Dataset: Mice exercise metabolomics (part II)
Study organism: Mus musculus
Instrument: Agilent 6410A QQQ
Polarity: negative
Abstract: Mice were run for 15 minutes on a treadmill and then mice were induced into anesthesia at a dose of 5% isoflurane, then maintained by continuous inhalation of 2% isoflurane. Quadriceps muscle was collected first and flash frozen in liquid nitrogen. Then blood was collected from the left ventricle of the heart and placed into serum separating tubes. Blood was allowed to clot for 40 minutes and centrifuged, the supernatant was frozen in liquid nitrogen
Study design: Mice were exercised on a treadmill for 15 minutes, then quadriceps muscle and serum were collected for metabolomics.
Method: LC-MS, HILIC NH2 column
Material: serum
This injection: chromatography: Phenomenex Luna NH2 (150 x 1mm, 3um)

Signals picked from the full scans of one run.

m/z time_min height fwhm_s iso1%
379.253 3.86 5.6e3 12 27
365.268 3.86 2.0e3 13 27
283.266 3.88 3.3e5 13 19
269.250 4.03 5.6e3 13 26
251.097 4.05 5.2e3 12 14
351.221 4.10 3.1e3 15 -
261.058 4.13 4.8e3 76 -
232.923 4.13 2.1e3 5 -
255.234 4.15 1.5e5 14 18
207.071 4.15 1.9e4 471 15
241.219 4.25 2.4e3 13 -
241.219 4.36 2.7e3 9 -
227.203 4.46 7.8e3 19 17
313.219 4.58 7.1e3 18 28
248.974 4.61 8.3e3 35 -
303.234 4.70 3.4e3 18 28
301.217 4.73 2.5e3 25 -
193.056 4.75 3.8e3 168 -
176.046 4.86 3.6e3 363 -
299.203 4.88 1.1e4 17 23
208.074 4.88 2.4e3 12 -
248.974 4.95 7.5e3 159 -
248.045 4.96 2.3e3 101 -
199.172 4.98 5.1e3 23 16
274.052 5.21 2.0e3 16 -
181.014 5.28 2.2e3 17 -
283.266 5.33 4.9e3 214 -
210.933 5.46 2.4e3 270 -
171.141 5.63 2.6e3 18 -
248.048 5.71 2.1e3 7 -
171.140 5.80 4.0e3 61 13
274.054 5.88 2.0e3 135 -
232.926 6.13 2.4e3 203 -
157.125 6.25 8.5e3 22 11
134.896 6.25 2.1e3 169 -
248.047 6.40 2.1e3 14 -
330.919 6.43 2.1e3 41 21
258.923 6.50 3.0e3 189 -
143.109 6.68 1.1e4 13 9
208.073 6.73 3.1e3 288 -
175.045 6.96 2.5e4 491 -
129.094 7.10 3.2e3 15 -
417.074 7.20 2.5e3 413 -
115.078 7.45 4.9e3 14 -
193.056 7.55 3.8e3 280 -
242.178 7.68 9.4e3 11 -
391.286 7.83 2.1e3 12 -
274.053 8.20 2.1e3 49 -
121.031 8.35 4.4e3 14 9
141.018 8.56 3.6e3 368 -
255.234 8.81 7.8e3 308 -
232.926 9.01 3.1e3 112 -
197.807 9.13 2.2e3 8 -
248.974 9.25 7.7e3 274 -
283.265 9.30 3.9e3 63 -
143.109 9.51 2.0e3 157 -
261.058 9.55 5.0e3 287 21
330.920 9.60 2.1e3 50 33
247.043 9.61 2.1e4 594 13
258.922 9.61 3.2e3 50 -
345.089 9.61 2.0e3 6 -
176.046 9.83 2.8e3 151 -
232.925 9.95 3.7e3 45 -
208.072 10.01 2.2e3 88 -
157.125 10.26 2.9e3 248 -
171.141 10.26 2.1e3 31 -
274.054 10.38 3.1e3 248 19
176.985 10.68 2.4e3 105 -
134.895 10.70 2.4e3 119 16
134.895 10.96 2.5e3 38 -
141.018 11.20 9.8e3 121 6
92.930 11.26 2.1e3 94 -
325.022 11.56 2.9e3 78 -
193.055 11.61 2.6e3 30 -
134.896 11.65 2.3e3 18 -
170.835 11.75 2.3e3 259 -
172.833 11.86 2.0e3 219 -
134.895 11.90 2.5e3 91 -
345.091 12.00 2.7e3 255 -
339.036 12.53 2.1e3 160 -
199.807 12.65 3.3e3 217 -
248.974 12.71 4.7e3 128 -
283.266 12.75 2.5e3 95 -
274.054 12.81 2.4e3 50 -
325.021 12.85 3.0e3 111 -
195.813 13.00 5.0e3 306 -
194.908 13.00 2.2e3 65 -
197.809 13.01 6.4e3 195 -
285.104 13.01 2.1e3 8 -
162.840 13.05 3.5e3 149 -
159.847 13.08 2.3e3 210 -
209.936 13.23 2.3e3 73 -
134.895 13.36 2.1e3 91 -
233.926 13.45 2.9e3 77 -
161.844 13.51 2.1e3 133 -
199.809 13.53 2.6e3 9 -
325.023 13.53 2.3e3 17 -
325.021 13.56 2.4e3 109 -
234.924 13.58 3.4e3 54 -
160.844 13.66 4.1e3 204 -
